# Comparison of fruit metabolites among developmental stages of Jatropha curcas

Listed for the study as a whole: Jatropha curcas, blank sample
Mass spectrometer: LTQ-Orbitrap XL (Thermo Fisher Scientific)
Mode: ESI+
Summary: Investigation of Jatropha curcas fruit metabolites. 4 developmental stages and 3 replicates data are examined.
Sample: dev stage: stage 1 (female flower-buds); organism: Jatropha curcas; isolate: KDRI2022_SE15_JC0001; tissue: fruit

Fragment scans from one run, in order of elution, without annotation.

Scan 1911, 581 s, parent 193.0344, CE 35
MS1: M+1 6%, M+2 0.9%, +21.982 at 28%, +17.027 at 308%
- 146.968   10
- 157.032   2
- 174.915   100

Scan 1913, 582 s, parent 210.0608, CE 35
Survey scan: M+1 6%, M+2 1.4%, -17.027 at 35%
- 174.909   11
- 192.898   100

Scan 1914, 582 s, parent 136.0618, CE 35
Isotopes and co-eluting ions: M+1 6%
- 62.905   3
- 71.088   73
- 72.102   3
- 89.068   32
- 89.911   3
- 93.098   10
- 107.024   85
- 108.091   3
- 109.048   10
- 116.959   100
- 119.051   12
- 124.986   2
- 128.163   5

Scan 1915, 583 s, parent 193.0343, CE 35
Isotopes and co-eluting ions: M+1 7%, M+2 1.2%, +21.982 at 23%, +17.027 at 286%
- 147.056   6
- 174.959   100

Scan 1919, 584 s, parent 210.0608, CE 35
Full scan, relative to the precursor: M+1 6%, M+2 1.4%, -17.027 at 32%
- 174.972   11
- 192.910   100

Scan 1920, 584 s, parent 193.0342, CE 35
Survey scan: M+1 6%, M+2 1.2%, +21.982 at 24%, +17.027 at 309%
- 146.985   5
- 175.039   100

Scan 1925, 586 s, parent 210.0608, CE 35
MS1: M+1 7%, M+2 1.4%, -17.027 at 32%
- 175.011   8
- 192.996   100

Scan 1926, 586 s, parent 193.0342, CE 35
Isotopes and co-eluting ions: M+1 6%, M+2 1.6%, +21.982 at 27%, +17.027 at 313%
- 147.003   7
- 174.894   100

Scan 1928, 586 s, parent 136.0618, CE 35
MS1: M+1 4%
- 79.071   4
- 81.097   8
- 89.053   17
- 93.036   7
- 95.119   13
- 106.994   100
- 108.118   5
- 109.091   7
- 116.113   8
- 117.064   45
- 118.070   5
- 119.129   8
- 128.029   2

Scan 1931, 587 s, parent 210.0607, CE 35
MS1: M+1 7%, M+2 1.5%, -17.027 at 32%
- 174.919   11
- 192.885   100

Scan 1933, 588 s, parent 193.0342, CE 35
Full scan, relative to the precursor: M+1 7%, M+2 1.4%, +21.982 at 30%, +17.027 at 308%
- 146.979   7
- 174.924   100

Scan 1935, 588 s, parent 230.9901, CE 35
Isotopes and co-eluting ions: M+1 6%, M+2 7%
- 124.980   5
- 132.098   8
- 143.176   17
- 149.122   12
- 160.997   7
- 166.215   6
- 167.209   8
- 171.122   7
- 184.109   14
- 185.109   31
- 187.061   53
- 194.249   6
- 196.164   5
- 202.123   11
- 212.057   41
- 213.040   100
- 214.131   13
- 222.743   5

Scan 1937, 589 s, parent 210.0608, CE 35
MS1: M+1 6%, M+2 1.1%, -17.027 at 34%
- 174.931   12
- 192.922   100

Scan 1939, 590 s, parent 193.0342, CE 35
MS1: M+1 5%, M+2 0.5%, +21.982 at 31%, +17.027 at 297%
- 146.994   7
- 175.073   100

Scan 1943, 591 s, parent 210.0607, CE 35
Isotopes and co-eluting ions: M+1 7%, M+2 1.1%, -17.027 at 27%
- 175.066   11
- 192.898   100

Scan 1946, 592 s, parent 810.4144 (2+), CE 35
- 666.073   16
- 680.052   79
- 681.020   18
- 722.673   23
- 736.412   100
- 737.116   99
- 788.100   27
- 789.008   6
- 793.286   10
- 801.750   23
- 994.367   6
- 1065.445   12
- 1066.536   7
- 1164.400   28
- 1165.492   19
- 1166.521   6
- 1221.446   12
- 1222.497   10

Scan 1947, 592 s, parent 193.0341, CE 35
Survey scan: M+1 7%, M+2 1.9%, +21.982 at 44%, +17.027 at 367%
- 147.004   19
- 151.109   3
- 156.953   8
- 165.111   3
- 170.163   5
- 174.954   100
- 177.045   4

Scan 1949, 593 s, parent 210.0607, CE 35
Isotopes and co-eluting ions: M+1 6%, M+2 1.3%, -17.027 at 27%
- 174.949   11
- 191.132   3
- 192.878   100

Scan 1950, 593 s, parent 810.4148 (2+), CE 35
- 665.793   13
- 666.573   13
- 679.823   52
- 680.528   41
- 722.605   16
- 723.541   7
- 736.296   89
- 737.097   100
- 788.126   27
- 793.636   8
- 801.733   21
- 1065.403   12
- 1066.410   7
- 1164.493   25
- 1165.529   20
- 1166.491   8
- 1221.521   14
- 1222.554   10

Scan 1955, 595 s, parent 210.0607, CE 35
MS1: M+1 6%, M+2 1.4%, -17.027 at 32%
- 175.004   10
- 191.066   5
- 192.920   100

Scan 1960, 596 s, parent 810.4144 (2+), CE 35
- 666.131   11
- 680.022   48
- 681.013   11
- 722.402   7
- 723.064   7
- 727.587   4
- 736.541   100
- 737.491   19
- 788.121   17
- 789.250   3
- 793.253   6
- 801.821   11
- 994.409   5
- 1065.459   8
- 1164.479   19
- 1165.472   12
- 1221.457   6
- 1222.598   5

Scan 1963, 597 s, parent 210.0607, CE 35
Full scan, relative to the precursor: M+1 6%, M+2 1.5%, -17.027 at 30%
- 174.905   10
- 191.080   8
- 192.886   100
- 193.958   2

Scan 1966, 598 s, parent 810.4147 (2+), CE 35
- 666.146   27
- 679.785   51
- 680.585   57
- 722.302   13
- 723.046   15
- 736.336   100
- 737.092   97
- 787.898   16
- 788.541   16
- 793.350   10
- 801.741   24
- 994.445   8
- 1065.413   15
- 1066.474   8
- 1164.376   32
- 1165.568   22
- 1221.421   14
- 1222.550   8

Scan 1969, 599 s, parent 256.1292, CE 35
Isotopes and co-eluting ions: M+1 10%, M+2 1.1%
- 86.013   2
- 95.034   2
- 97.065   13
- 99.020   9
- 114.021   25
- 121.076   2
- 127.159   3
- 155.082   100
- 156.109   7
- 210.057   3
- 212.135   3
- 219.189   7
- 237.097   17
- 238.273   4
- 239.100   6

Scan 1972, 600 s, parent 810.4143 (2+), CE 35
- 666.302   21
- 680.077   83
- 681.029   19
- 722.694   27
- 736.342   100
- 737.040   92
- 737.963   9
- 788.102   30
- 793.302   8
- 801.710   22
- 994.394   8
- 1065.355   13
- 1066.410   7
- 1164.414   32
- 1165.547   19
- 1166.601   7
- 1221.492   14
- 1222.567   8

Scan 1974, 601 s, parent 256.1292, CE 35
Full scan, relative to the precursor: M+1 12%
- 86.081   3
- 97.118   12
- 99.088   9
- 113.981   25
- 115.107   2
- 135.174   2
- 155.062   100
- 156.075   9
- 210.061   3
- 212.147   3
- 219.160   6
- 237.081   15
- 238.185   4
- 238.994   10

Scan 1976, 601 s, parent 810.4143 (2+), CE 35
- 666.154   19
- 679.849   31
- 680.588   52
- 722.676   19
- 736.292   55
- 737.076   100
- 787.866   6
- 788.606   18
- 793.662   7
- 801.835   42
- 802.515   35
- 1065.435   12
- 1066.498   7
- 1164.483   20
- 1165.572   21
- 1166.504   7
- 1221.483   10
- 1222.517   9

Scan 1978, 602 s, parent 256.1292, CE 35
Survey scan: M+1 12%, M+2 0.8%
- 97.043   11
- 99.124   9
- 114.062   24
- 135.127   2
- 155.068   100
- 156.153   8
- 210.048   3
- 212.159   3
- 219.172   7
- 228.131   2
- 237.207   14
- 238.300   5
- 239.066   10

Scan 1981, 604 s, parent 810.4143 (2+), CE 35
- 666.175   15
- 680.156   54
- 681.011   11
- 722.748   14
- 736.650   100
- 737.485   24
- 787.961   7
- 788.737   11
- 793.288   4
- 801.778   29
- 802.510   34
- 1065.470   7
- 1066.489   6
- 1164.501   16
- 1165.463   16
- 1166.437   5
- 1221.546   7
- 1222.535   8

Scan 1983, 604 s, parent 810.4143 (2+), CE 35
- 666.114   21
- 680.071   80
- 681.104   17
- 722.349   11
- 723.118   12
- 727.675   9
- 736.395   100
- 737.053   91
- 788.092   28
- 793.171   10
- 801.791   20
- 1065.410   14
- 1066.461   7
- 1164.427   32
- 1165.508   19
- 1166.534   7
- 1221.404   12
- 1222.480   10

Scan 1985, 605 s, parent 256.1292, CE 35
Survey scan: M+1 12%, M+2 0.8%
- 80.979   2
- 86.078   2
- 95.078   2
- 97.054   14
- 109.137   2
- 111.147   2
- 114.029   27
- 121.137   3
- 155.080   100
- 156.096   8
- 163.108   2
- 210.058   3
- 212.143   4
- 214.986   3
- 219.191   10
- 237.123   26
- 238.257   10
- 239.041   20

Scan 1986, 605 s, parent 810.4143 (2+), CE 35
- 666.062   17
- 680.015   76
- 681.020   15
- 722.289   6
- 722.916   13
- 736.344   80
- 737.021   100
- 738.049   8
- 788.134   25
- 801.875   54
- 994.353   7
- 1065.364   12
- 1066.410   7
- 1164.421   28
- 1165.550   19
- 1166.515   6
- 1221.484   11
- 1222.537   7

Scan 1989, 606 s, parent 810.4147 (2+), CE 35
- 665.823   13
- 666.494   10
- 679.804   48
- 680.608   53
- 722.579   18
- 727.835   9
- 736.340   100
- 737.070   81
- 787.841   17
- 788.551   16
- 793.058   12
- 801.772   27
- 994.432   9
- 1065.453   12
- 1066.386   9
- 1164.460   33
- 1165.537   21
- 1221.427   12

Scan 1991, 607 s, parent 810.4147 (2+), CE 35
- 665.898   8
- 666.583   7
- 679.817   28
- 680.499   29
- 681.419   5
- 722.687   13
- 736.630   100
- 737.570   18
- 787.835   7
- 788.554   9
- 793.148   5
- 801.789   25
- 802.532   6
- 1065.386   8
- 1066.387   5
- 1164.514   19
- 1165.536   10
- 1221.462   7

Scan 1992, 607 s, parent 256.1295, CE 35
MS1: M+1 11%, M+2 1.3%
- 81.028   5
- 95.063   4
- 97.083   15
- 99.062   10
- 109.101   4
- 114.003   24
- 121.019   5
- 135.075   6
- 155.089   100
- 156.097   7
- 163.133   4
- 210.066   4
- 212.086   4
- 215.011   4
- 219.213   16
- 237.164   41
- 238.264   16
- 239.019   26

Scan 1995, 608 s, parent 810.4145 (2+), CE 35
- 665.866   7
- 666.629   9
- 679.806   26
- 680.488   33
- 722.615   14
- 736.588   100
- 737.577   15
- 787.863   10
- 788.557   10
- 793.152   4
- 793.964   4
- 801.897   17
- 1065.401   8
- 1066.481   5
- 1164.479   18
- 1165.506   13
- 1221.474   8
- 1222.527   5

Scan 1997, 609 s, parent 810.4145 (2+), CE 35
- 665.828   9
- 666.530   11
- 679.805   43
- 680.507   45
- 722.640   14
- 736.311   84
- 737.103   100
- 788.068   23
- 793.640   9
- 801.325   9
- 802.030   42
- 994.414   6
- 1065.366   13
- 1066.415   7
- 1164.439   31
- 1165.487   17
- 1221.521   10
- 1222.488   7

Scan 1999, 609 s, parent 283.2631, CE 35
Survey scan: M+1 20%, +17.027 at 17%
- 82.989   3
- 85.100   2
- 91.009   2
- 109.076   17
- 111.143   6
- 125.166   3
- 137.076   6
- 139.093   2
- 155.090   3
- 163.197   12
- 169.114   3
- 183.201   2
- 213.088   3
- 225.029   3
- 247.257   58
- 255.175   2
- 265.194   100
- 267.234   3

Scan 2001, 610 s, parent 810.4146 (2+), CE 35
- 666.075   23
- 679.819   50
- 680.496   53
- 681.563   8
- 722.358   14
- 723.029   12
- 736.360   100
- 737.113   90
- 787.833   13
- 788.496   19
- 793.450   9
- 801.838   30
- 1065.367   16
- 1164.492   28
- 1165.385   18
- 1166.408   7
- 1221.530   12
- 1222.460   8

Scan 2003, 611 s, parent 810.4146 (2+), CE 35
- 665.840   11
- 666.500   14
- 680.100   94
- 681.122   16
- 722.649   24
- 736.310   100
- 736.920   86
- 737.545   35
- 787.787   13
- 788.513   17
- 793.152   9
- 801.438   14
- 802.056   44
- 1065.374   14
- 1164.491   33
- 1165.529   24
- 1221.495   12
- 1222.508   9

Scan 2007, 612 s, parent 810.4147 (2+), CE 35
- 666.075   20
- 679.782   43
- 680.546   46
- 722.377   10
- 723.096   13
- 736.304   84
- 737.027   100
- 787.836   18
- 788.592   12
- 793.184   10
- 801.821   23
- 1065.386   11
- 1066.408   8
- 1164.486   29
- 1165.481   16
- 1166.510   9
- 1221.491   12
- 1222.570   11

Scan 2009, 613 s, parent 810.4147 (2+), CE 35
- 666.064   13
- 680.056   46
- 681.063   11
- 722.404   7
- 723.182   8
- 736.611   100
- 737.666   20
- 788.055   14
- 788.947   4
- 793.229   5
- 801.774   27
- 802.575   8
- 1065.453   8
- 1066.487   5
- 1164.484   19
- 1165.507   10
- 1221.522   7
- 1222.502   6

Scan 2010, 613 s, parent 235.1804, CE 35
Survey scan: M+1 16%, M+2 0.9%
- 86.078   100
- 87.124   5
- 166.071   12
- 216.987   3

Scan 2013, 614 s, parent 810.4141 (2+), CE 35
- 666.080   14
- 680.043   50
- 681.021   9
- 722.610   14
- 736.587   100
- 737.568   19
- 788.095   14
- 789.042   4
- 793.092   4
- 801.818   11
- 994.369   4
- 1065.445   9
- 1066.444   5
- 1164.455   20
- 1165.478   11
- 1166.485   5
- 1221.523   8
- 1222.493   5

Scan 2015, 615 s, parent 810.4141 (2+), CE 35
- 666.093   17
- 680.096   83
- 681.026   18
- 722.352   12
- 723.138   15
- 736.381   97
- 737.059   100
- 738.047   10
- 788.125   26
- 793.172   7
- 794.080   9
- 801.936   63
- 1065.485   14
- 1066.472   8
- 1164.554   34
- 1165.530   19
- 1166.455   7
- 1221.573   12

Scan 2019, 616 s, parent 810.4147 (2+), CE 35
- 665.844   15
- 666.616   14
- 679.859   45
- 680.469   49
- 722.586   23
- 736.300   100
- 736.920   77
- 737.587   28
- 787.930   19
- 788.582   12
- 793.672   13
- 801.999   19
- 1065.409   14
- 1066.440   8
- 1164.464   34
- 1165.579   18
- 1221.503   14
- 1222.586   10

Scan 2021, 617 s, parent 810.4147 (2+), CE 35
- 666.048   19
- 680.088   78
- 681.127   16
- 722.623   17
- 736.352   87
- 737.119   100
- 788.068   26
- 789.100   7
- 793.217   8
- 801.839   42
- 802.530   11
- 994.348   6
- 1065.371   13
- 1164.439   29
- 1165.492   18
- 1166.521   7
- 1221.514   11
- 1222.516   7

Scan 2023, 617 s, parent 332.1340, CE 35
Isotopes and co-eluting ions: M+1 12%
- 108.036   4
- 136.091   2
- 152.046   9
- 170.111   8
- 314.145   100

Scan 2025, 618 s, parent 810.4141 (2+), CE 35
- 666.019   22
- 680.045   84
- 681.006   19
- 722.671   25
- 728.095   9
- 736.348   100
- 737.053   93
- 787.902   15
- 788.558   16
- 793.095   14
- 801.880   28
- 994.482   8
- 1065.413   16
- 1164.423   35
- 1165.523   20
- 1166.557   8
- 1221.501   12
- 1222.534   10

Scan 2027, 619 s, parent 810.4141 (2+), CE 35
- 666.087   16
- 680.048   70
- 681.134   19
- 722.670   16
- 736.389   100
- 737.139   94
- 788.041   24
- 789.051   9
- 793.597   9
- 801.885   44
- 994.372   6
- 1065.430   12
- 1066.411   8
- 1164.391   29
- 1165.519   17
- 1166.514   6
- 1221.486   13
- 1222.554   7

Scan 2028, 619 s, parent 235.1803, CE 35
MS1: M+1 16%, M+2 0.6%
- 86.044   100
- 166.085   13
- 217.015   2

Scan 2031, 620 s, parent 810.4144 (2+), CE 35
- 666.192   12
- 680.112   46
- 681.084   10
- 722.606   12
- 736.555   100
- 737.522   17
- 787.888   10
- 788.701   8
- 793.160   7
- 794.211   4
- 801.747   13
- 994.280   5
- 1065.431   8
- 1066.461   4
- 1164.441   20
- 1165.558   9
- 1221.456   7
- 1222.506   5

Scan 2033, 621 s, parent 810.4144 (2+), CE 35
- 666.092   11
- 680.028   46
- 681.014   9
- 722.658   11
- 736.587   100
- 737.540   21
- 788.046   15
- 789.043   5
- 793.507   7
- 801.777   25
- 802.492   10
- 1065.459   8
- 1066.439   5
- 1164.448   17
- 1165.438   11
- 1166.525   4
- 1221.474   7
- 1222.545   4

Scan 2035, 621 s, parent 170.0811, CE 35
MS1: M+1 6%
- 142.235   3
- 152.048   100

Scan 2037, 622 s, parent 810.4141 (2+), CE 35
- 665.854   9
- 666.604   7
- 679.800   26
- 680.518   30
- 722.632   12
- 727.966   5
- 736.577   100
- 737.580   16
- 787.776   8
- 788.503   11
- 793.169   5
- 794.022   5
- 801.776   13
- 994.423   5
- 1065.505   8
- 1164.422   18
- 1165.433   11
- 1221.554   8

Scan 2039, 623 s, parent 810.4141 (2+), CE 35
- 666.025   17
- 680.056   74
- 681.031   19
- 722.624   18
- 723.526   7
- 736.367   100
- 737.064   96
- 738.018   11
- 788.153   26
- 793.171   8
- 801.911   52
- 1065.526   11
- 1066.408   8
- 1164.398   31
- 1165.459   21
- 1166.501   7
- 1221.500   12
- 1222.504   9

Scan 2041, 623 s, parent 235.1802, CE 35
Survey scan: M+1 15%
- 86.070   86
- 87.053   43
- 151.021   14
- 166.040   100
- 195.121   2
- 218.121   4
- 221.262   3

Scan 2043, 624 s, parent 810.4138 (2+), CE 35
- 666.030   11
- 680.037   49
- 681.010   9
- 722.750   13
- 736.555   100
- 737.545   22
- 787.774   7
- 788.494   12
- 793.427   5
- 801.738   13
- 994.388   4
- 1065.413   7
- 1066.433   5
- 1164.455   18
- 1165.484   11
- 1166.483   5
- 1221.475   7
- 1222.504   6

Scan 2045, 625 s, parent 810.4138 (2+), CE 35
- 665.857   11
- 666.554   9
- 679.811   44
- 680.524   52
- 722.317   8
- 723.111   16
- 736.400   100
- 737.059   91
- 738.053   8
- 788.065   26
- 788.941   10
- 801.911   50
- 994.378   8
- 1065.455   13
- 1066.467   8
- 1164.426   29
- 1165.498   16
- 1221.476   13

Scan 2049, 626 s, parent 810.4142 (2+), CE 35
- 666.033   16
- 679.786   29
- 680.591   31
- 722.641   14
- 736.540   100
- 737.577   24
- 787.808   9
- 788.535   9
- 793.192   5
- 794.021   4
- 801.970   16
- 994.403   5
- 1065.401   8
- 1164.490   18
- 1165.513   10
- 1166.450   5
- 1221.492   10
- 1222.573   4

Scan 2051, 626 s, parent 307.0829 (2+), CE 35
- 130.047   99
- 242.790   35
- 243.990   19
- 266.008   11
- 269.595   28
- 270.339   11
- 275.701   45
- 280.016   17
- 298.676   80
- 299.669   8
- 355.049   100
- 356.104   17
- 357.174   11
- 380.988   7
- 409.033   14
- 484.067   56
- 485.022   9
- 538.034   15

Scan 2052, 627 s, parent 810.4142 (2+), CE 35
- 666.072   18
- 679.790   45
- 680.620   54
- 722.361   12
- 723.074   13
- 736.378   88
- 737.156   100
- 788.068   26
- 789.094   9
- 793.184   8
- 801.961   53
- 1065.473   11
- 1066.438   8
- 1164.516   28
- 1165.529   17
- 1166.493   7
- 1221.468   9
- 1222.565   8

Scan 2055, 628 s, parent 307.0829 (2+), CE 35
- 130.032   92
- 242.771   30
- 244.006   13
- 265.950   6
- 269.612   28
- 270.246   10
- 275.722   46
- 280.082   11
- 289.008   6
- 298.547   71
- 299.303   25
- 355.048   100
- 356.107   14
- 357.155   11
- 409.142   13
- 484.031   50
- 485.091   10
- 538.091   14

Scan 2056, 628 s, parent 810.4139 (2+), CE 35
- 666.053   20
- 679.797   42
- 680.496   51
- 722.362   11
- 723.126   12
- 736.326   79
- 737.079   100
- 788.072   25
- 793.434   6
- 801.843   24
- 994.355   7
- 1065.428   14
- 1066.470   9
- 1164.476   29
- 1165.467   20
- 1166.439   6
- 1221.463   11
- 1222.572   9

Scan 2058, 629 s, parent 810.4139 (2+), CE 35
- 666.077   11
- 680.036   47
- 681.040   9
- 722.337   8
- 723.131   6
- 736.589   100
- 737.520   22
- 788.137   17
- 793.101   5
- 801.810   28
- 802.627   6
- 994.402   5
- 1065.398   6
- 1066.474   5
- 1164.452   19
- 1165.523   11
- 1221.511   7
- 1222.547   5

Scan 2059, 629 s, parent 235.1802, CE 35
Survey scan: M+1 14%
- 86.062   100
- 87.090   46
- 151.074   13
- 166.073   98
- 194.952   2
- 218.019   3
- 221.082   3

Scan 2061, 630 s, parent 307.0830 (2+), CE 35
- 130.056   94
- 242.534   19
- 243.242   13
- 244.114   6
- 269.726   30
- 275.724   37
- 276.749   6
- 298.612   69
- 299.359   21
- 355.064   100
- 356.064   16
- 357.174   11
- 381.000   6
- 409.221   15
- 484.065   46
- 485.119   10
- 486.212   7
- 538.098   13

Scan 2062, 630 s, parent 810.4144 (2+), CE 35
- 666.108   13
- 680.100   49
- 680.877   8
- 722.604   12
- 727.672   5
- 736.606   100
- 737.555   16
- 787.802   9
- 788.488   7
- 793.159   4
- 801.853   14
- 994.382   4
- 1065.440   8
- 1066.456   4
- 1164.493   17
- 1165.489   11
- 1221.409   9
- 1222.512   4

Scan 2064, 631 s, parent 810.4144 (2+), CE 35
- 665.826   8
- 666.602   8
- 679.799   27
- 680.497   28
- 681.501   4
- 722.668   11
- 736.593   100
- 737.544   20
- 787.792   8
- 788.423   7
- 793.024   5
- 801.987   28
- 1065.433   8
- 1066.462   6
- 1164.524   16
- 1165.458   10
- 1221.485   6
- 1222.469   4

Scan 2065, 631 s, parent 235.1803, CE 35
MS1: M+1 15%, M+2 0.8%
- 86.058   100
- 87.059   35
- 151.042   10
- 166.076   82
- 217.996   2
- 221.202   2

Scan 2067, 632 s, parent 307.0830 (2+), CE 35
- 130.057   89
- 131.135   6
- 242.780   32
- 243.965   6
- 269.614   28
- 270.325   8
- 275.687   43
- 298.696   83
- 299.622   10
- 355.038   100
- 356.162   14
- 357.191   9
- 380.973   7
- 409.052   14
- 484.071   51
- 485.142   7
- 486.118   5
- 538.113   13

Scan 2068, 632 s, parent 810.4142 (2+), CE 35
- 666.080   19
- 680.108   93
- 681.113   16
- 722.610   23
- 727.616   8
- 736.294   99
- 737.065   100
- 787.899   16
- 788.514   14
- 793.110   10
- 801.472   9
- 802.076   17
- 1065.381   13
- 1164.452   31
- 1165.495   19
- 1166.469   8
- 1221.524   13
- 1222.584   12

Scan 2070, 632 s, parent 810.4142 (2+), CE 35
- 665.872   12
- 666.839   11
- 680.121   75
- 681.167   15
- 722.620   16
- 736.309   76
- 737.039   100
- 738.100   11
- 788.077   22
- 793.067   7
- 793.931   9
- 802.008   46
- 994.395   7
- 1065.403   11
- 1164.461   25
- 1165.556   20
- 1221.481   12
- 1222.588   8

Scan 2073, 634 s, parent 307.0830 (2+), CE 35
- 130.118   88
- 131.029   5
- 242.751   35
- 243.913   8
- 269.708   37
- 270.736   5
- 275.716   44
- 298.681   86
- 299.701   10
- 355.071   100
- 356.042   14
- 357.092   11
- 380.988   7
- 409.107   14
- 484.122   51
- 485.129   11
- 486.224   6
- 538.209   14
